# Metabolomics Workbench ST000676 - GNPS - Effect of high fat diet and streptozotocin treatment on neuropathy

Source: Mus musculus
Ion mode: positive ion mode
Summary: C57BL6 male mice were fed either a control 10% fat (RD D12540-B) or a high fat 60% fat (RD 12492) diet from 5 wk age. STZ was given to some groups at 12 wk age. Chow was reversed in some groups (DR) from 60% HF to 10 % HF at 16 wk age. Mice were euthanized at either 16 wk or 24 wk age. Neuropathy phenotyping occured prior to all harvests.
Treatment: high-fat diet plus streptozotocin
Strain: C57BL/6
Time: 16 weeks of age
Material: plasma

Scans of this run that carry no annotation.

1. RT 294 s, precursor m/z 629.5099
+++, >20%: 353.2469 371.2576 389.2670
++, 5-20%: 253.1947 254.2010 271.2041 307.2411 335.2339 351.3468 612.4311

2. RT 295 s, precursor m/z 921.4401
+++, >20%: 301.1400 643.2896 921.4414

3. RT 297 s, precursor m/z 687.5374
+++, >20%: 184.0733 391.2849 392.2876 687.5439
++, 5-20%: 149.0240 279.1583 280.1633 627.3162 646.2968
+, <5%: 205.0863

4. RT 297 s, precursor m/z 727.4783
+++, >20%: 727.4880
++, 5-20%: 683.2836
+, <5%: 184.0731 449.3517 487.2247 487.2420 645.2914 667.4411 668.4662 686.2280

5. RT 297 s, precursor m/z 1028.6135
+++, >20%: 391.2836 621.3096 638.3350 1028.6150
++, 5-20%: 565.2496
+, <5%: 149.0246

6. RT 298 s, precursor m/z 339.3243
+++, >20%: 59.0629 60.0829 95.0846 158.9942 249.2549 256.9631 267.2686
++, 5-20%: 57.0739 98.9749 114.9640

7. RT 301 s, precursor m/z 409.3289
+++, >20%: 149.0224 150.0260 392.2872 409.3317
++, 5-20%: 71.0881 167.0335 168.0371 280.1620
+, <5%: 151.0732 279.1583

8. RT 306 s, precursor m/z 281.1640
+++, >20%: 149.0229 150.0262 151.0279 281.1624
++, 5-20%: 205.0853 206.0875 207.0909
+, <5%: 121.0307 122.0321 123.0325

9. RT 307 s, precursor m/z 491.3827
+++, >20%: 59.0626 491.3834
++, 5-20%: 100.1143 101.1071
+, <5%: 418.2108 456.2972 473.4289

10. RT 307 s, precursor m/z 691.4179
+++, >20%: 301.1405 413.2654 691.4085

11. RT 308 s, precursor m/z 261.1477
+++, >20%: 98.9750 159.9976
++, 5-20%: 99.9784 100.9664 140.9638 141.0049 201.0260 226.1842 244.1314 244.2015

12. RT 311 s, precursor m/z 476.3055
+++, >20%: 476.3120
++, 5-20%: 133.0874 281.0508 393.3188 417.1530 441.2306 459.2732 459.3886
+, <5%: 88.1143 198.0714

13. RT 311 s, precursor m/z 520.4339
+++, >20%: 88.1128 520.4301
++, 5-20%: 414.2605 433.1403 502.3268 503.3159
+, <5%: 129.1025 130.1629 184.0726 502.3781

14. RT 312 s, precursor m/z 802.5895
+++, >20%: 184.0731 784.5837

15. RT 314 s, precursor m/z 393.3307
+++, >20%: 149.0233 150.0265 151.0269 393.3302
++, 5-20%: 167.0324 168.0365 169.0361 280.1600 281.1645 357.2710

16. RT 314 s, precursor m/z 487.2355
+++, >20%: 417.1596 487.2386
++, 5-20%: 97.0769 147.0215 165.0331 165.0931 228.9994 361.0898 427.3490 445.3522

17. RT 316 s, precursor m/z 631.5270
+++, >20%: 352.3614 353.2676 353.3650 355.2645 373.2784 391.2836 544.4507
++, 5-20%: 337.2503 372.1072 572.3856

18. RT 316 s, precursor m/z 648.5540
+++, >20%: 355.2617 373.2726 391.2842 648.5518
++, 5-20%: 337.2526 631.5266
+, <5%: 319.2427 613.5280

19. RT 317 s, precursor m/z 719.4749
+++, >20%: 184.0728 219.1729 617.1777
++, 5-20%: 616.1812 702.4211 702.4574 719.4753
+, <5%: 441.3014 616.1489 683.5702

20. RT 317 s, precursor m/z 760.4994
+++, >20%: 702.5604
++, 5-20%: 184.0726 701.5550
+, <5%: 185.0755

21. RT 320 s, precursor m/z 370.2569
+++, >20%: 370.2560
++, 5-20%: 118.9205 162.9463 222.0199 262.2520 353.2242 353.3195 353.3370 353.3569 361.2478

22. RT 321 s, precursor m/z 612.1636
+++, >20%: 223.0618 281.0504 297.0807 355.0717 595.1346 612.1642
++, 5-20%: 207.0301 299.0609 371.1062 373.0881

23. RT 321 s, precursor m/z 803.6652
+++, >20%: 184.0725 413.2634 803.6593
+, <5%: 185.0764 301.1398 702.5589 723.5370 786.5229 800.9817

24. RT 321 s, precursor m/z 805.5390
+++, >20%: 723.5375 805.5471
++, 5-20%: 664.4644
+, <5%: 184.0728 185.0748 413.2614 414.2667 415.2780 540.4766 642.4203

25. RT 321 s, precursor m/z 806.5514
+++, >20%: 661.4636 806.5499
++, 5-20%: 184.0721 724.5352
+, <5%: 660.4687 662.4750 665.4713 706.4641 748.5481 760.5516

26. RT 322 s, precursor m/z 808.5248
+++, >20%: 808.5262
++, 5-20%: 623.5079 723.5378
+, <5%: 184.0709 540.4750 643.4234 662.4880 663.4614 663.4871 790.5453

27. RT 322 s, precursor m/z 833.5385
+++, >20%: 833.5411
++, 5-20%: 179.1052 219.1730 235.1706 564.3403 648.5143
+, <5%: 346.1773 648.3395 704.3855 782.4938

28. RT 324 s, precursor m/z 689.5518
+++, >20%: 184.0729 689.5587
++, 5-20%: 621.3448
+, <5%: 587.1869 671.5415

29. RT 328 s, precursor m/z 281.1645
+++, >20%: 149.0222 150.0266 151.0279 281.1624
++, 5-20%: 206.0903 207.0906
+, <5%: 121.0303 122.0330 123.0344 205.0873

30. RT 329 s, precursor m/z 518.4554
+++, >20%: 88.1133 518.4548
++, 5-20%: 431.3415 431.3631 459.2531
+, <5%: 367.3355 385.3596 438.3763 501.2525 516.8091
